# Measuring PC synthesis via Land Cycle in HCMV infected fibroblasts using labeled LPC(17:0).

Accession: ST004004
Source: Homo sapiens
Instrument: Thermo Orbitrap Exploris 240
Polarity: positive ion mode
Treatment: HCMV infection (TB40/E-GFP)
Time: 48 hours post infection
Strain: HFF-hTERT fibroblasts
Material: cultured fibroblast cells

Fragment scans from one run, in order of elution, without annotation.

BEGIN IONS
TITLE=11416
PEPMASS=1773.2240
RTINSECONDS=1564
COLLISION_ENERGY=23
644.928 674
1086.367 715
1229.467 757
1527.895 999
END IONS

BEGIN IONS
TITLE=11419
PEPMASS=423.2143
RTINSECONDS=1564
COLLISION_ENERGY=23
87.088 67
168.012 71
181.898 72
228.968 68
331.230 73
423.214 999
END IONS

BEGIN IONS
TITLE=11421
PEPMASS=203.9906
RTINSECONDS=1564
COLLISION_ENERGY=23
54.958 136
64.973 130
119.892 132
203.990 999
END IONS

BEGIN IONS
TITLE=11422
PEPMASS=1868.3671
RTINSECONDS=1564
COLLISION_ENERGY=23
150.377 550
172.221 469
202.089 999
204.532 566
228.964 636
260.871 531
302.618 559
307.757 578
566.123 575
1166.387 584
1393.001 559
1747.315 589
END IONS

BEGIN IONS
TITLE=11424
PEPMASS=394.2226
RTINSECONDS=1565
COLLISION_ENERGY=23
54.893 575
202.066 999
228.969 914
266.148 515
356.124 525
END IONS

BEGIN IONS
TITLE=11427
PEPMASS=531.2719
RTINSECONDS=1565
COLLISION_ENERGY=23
150.832 148
226.096 166
228.965 999
336.290 141
531.272 718
END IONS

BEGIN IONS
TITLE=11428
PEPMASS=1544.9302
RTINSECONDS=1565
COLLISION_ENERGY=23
178.553 876
217.893 909
294.468 880
332.792 999
402.425 874
1207.959 906
1415.784 988
1487.876 973
END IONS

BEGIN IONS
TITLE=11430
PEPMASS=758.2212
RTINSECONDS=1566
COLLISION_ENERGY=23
149.045 52
167.055 52
169.009 43
189.983 50
221.085 161
225.045 71
239.095 163
281.050 335
295.105 61
299.062 999
305.019 50
341.018 52
355.070 383
359.027 421
415.036 426
429.089 604
475.007 80
497.583 53
503.107 508
657.019 54
716.164 52
758.225 59
END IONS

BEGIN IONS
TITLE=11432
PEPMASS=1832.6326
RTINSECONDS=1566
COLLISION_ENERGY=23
171.498 716
230.072 727
232.150 836
307.568 772
1137.678 905
1272.495 855
1339.942 812
1343.719 881
1640.067 999
END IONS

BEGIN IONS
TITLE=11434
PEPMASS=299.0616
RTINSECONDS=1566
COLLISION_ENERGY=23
141.132 181
148.067 144
202.078 999
225.128 269
242.265 143
END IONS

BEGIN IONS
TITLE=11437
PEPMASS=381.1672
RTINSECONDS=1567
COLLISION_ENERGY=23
67.963 51
70.877 46
88.971 44
202.078 304
228.966 107
267.319 54
289.016 48
381.167 999
END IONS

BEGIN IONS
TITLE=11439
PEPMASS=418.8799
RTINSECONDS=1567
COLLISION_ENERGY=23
80.113 169
155.205 176
202.078 999
203.082 283
211.126 170
216.811 177
228.968 217
284.901 167
337.994 196
END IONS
